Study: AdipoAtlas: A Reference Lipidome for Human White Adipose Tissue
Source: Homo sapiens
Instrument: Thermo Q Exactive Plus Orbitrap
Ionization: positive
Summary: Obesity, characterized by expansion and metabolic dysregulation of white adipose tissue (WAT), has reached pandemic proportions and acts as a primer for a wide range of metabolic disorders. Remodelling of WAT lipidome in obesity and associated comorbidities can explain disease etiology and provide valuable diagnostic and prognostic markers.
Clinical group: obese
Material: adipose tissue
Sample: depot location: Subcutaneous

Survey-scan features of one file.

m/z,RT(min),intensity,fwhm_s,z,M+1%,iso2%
194.140,13.41,1.6e6,6,-,-,-
231.135,13.41,1.6e6,6,1,15,-
180.124,13.41,1.5e6,3,1,8,24
155.129,13.41,1.5e6,5,-,-,-
183.124,13.41,1.2e6,3,-,-,-
208.119,13.41,1.1e6,5,-,-,-
218.140,13.41,1.1e6,6,-,-,-
219.135,13.41,1.1e6,6,-,-,-
233.151,13.41,1.0e6,6,-,-,-
181.145,13.41,8.8e5,6,-,-,-
156.113,13.41,8.4e5,5,-,-,-
245.151,13.41,8.0e5,6,-,-,-
184.108,13.41,7.9e5,6,-,-,-
194.104,13.41,7.9e5,3,-,-,-
208.156,13.41,7.7e5,5,-,-,-
171.124,13.41,7.7e5,2,-,-,-
169.145,13.41,7.5e5,5,-,-,-
220.156,13.41,7.4e5,5,-,-,-
195.124,13.41,7.1e5,6,-,-,-
185.104,13.41,7.1e5,3,-,-,-
222.135,13.41,7.0e5,2,-,-,-
258.146,13.41,6.9e5,3,-,-,-
210.135,13.41,6.3e5,2,-,-,-
205.120,13.41,6.2e5,6,-,-,-
223.119,13.41,5.9e5,5,-,-,-
272.162,13.41,5.7e5,3,-,-,-
270.146,13.41,5.7e5,6,-,-,-
193.145,13.41,5.6e5,5,-,-,-
154.134,13.41,5.5e5,5,-,-,-
196.119,13.41,5.5e5,2,-,-,-
157.109,13.41,5.1e5,3,-,-,-
256.131,13.41,5.0e5,6,-,-,-
247.130,13.41,4.9e5,3,-,-,-
211.119,13.41,4.9e5,3,-,-,-
224.114,13.41,4.6e5,3,-,-,-
205.145,13.41,4.6e5,5,-,-,-
284.162,13.41,4.6e5,2,-,-,-
233.115,13.41,4.5e5,5,-,-,-
157.975,13.43,1.0e6,3,-,-,-
199.999,13.43,7.5e5,2,-,-,-
164.921,13.43,5.9e5,4,-,-,-
202.975,13.43,5.6e5,4,-,-,-
211.013,13.43,5.3e5,3,-,-,-
186.996,13.43,4.5e5,4,-,-,-
181.029,13.44,1.2e6,4,-,-,-
247.167,13.44,5.5e5,2,-,-,-
166.134,13.44,5.2e5,6,-,-,-
257.151,13.44,5.0e5,6,-,-,-
221.151,13.44,5.0e5,2,-,-,-
177.077,13.47,1.6e6,169,-,-,-
160.074,13.47,1.5e6,7,-,-,-
156.056,13.48,5.4e5,18,-,-,-
189.077,13.48,4.5e5,30,-,-,-
157.076,13.51,5.2e5,9,-,-,-
214.095,13.52,8.4e5,7,-,-,-
152.101,13.55,1.1e6,3,-,-,-
220.156,13.55,7.6e5,3,-,-,-
195.124,13.55,7.3e5,3,-,-,-
222.135,13.55,7.3e5,3,-,-,-
185.104,13.55,6.1e5,3,-,-,-
171.124,13.55,5.8e5,3,-,-,-
257.151,13.55,5.4e5,3,-,-,-
207.124,13.55,5.4e5,3,-,-,-
196.119,13.55,4.5e5,3,-,-,-
180.125,13.56,1.4e6,3,1,13,-
208.119,13.56,1.2e6,3,-,-,-
183.124,13.56,1.0e6,3,-,-,-
194.104,13.56,7.2e5,3,-,-,-
258.146,13.56,7.0e5,3,-,-,-
223.119,13.56,6.7e5,3,-,-,-
205.120,13.56,6.5e5,3,-,-,-
197.104,13.56,6.4e5,3,-,-,-
193.145,13.56,6.1e5,3,-,-,-
270.146,13.56,5.9e5,3,-,-,-
272.162,13.56,5.5e5,3,-,-,-
247.167,13.56,5.0e5,3,-,-,-
210.135,13.56,4.6e5,3,-,-,-
247.130,13.56,4.5e5,3,-,-,-
214.084,13.58,7.5e5,11,-,-,-
214.095,13.59,6.0e5,11,-,-,-
160.074,13.60,8.7e5,5,-,-,-
162.090,13.60,6.9e5,4,-,-,-
181.029,13.63,1.6e6,5,-,-,-
162.090,13.66,7.8e5,7,-,-,-
160.074,13.66,1.3e6,4,-,-,-
155.974,13.72,9.7e5,3,-,-,-
197.001,13.72,8.9e5,3,-,-,-
250.051,13.73,9.1e5,2,-,-,-
157.975,13.75,2.9e6,5,-,-,-
199.999,13.75,9.7e5,7,-,-,-
211.013,13.75,8.3e5,6,-,-,-
158.973,13.75,4.9e5,4,-,-,-
159.970,13.79,1.3e6,2,-,-,-
171.124,13.79,9.2e5,4,-,-,-
214.085,13.79,6.2e5,9,-,-,-
160.074,13.80,1.1e6,7,1,12,9
214.084,13.83,7.7e5,13,-,-,-
181.029,13.84,1.3e6,5,-,-,-
186.996,13.85,4.9e5,5,-,-,-
202.975,13.85,7.0e5,2,-,-,-
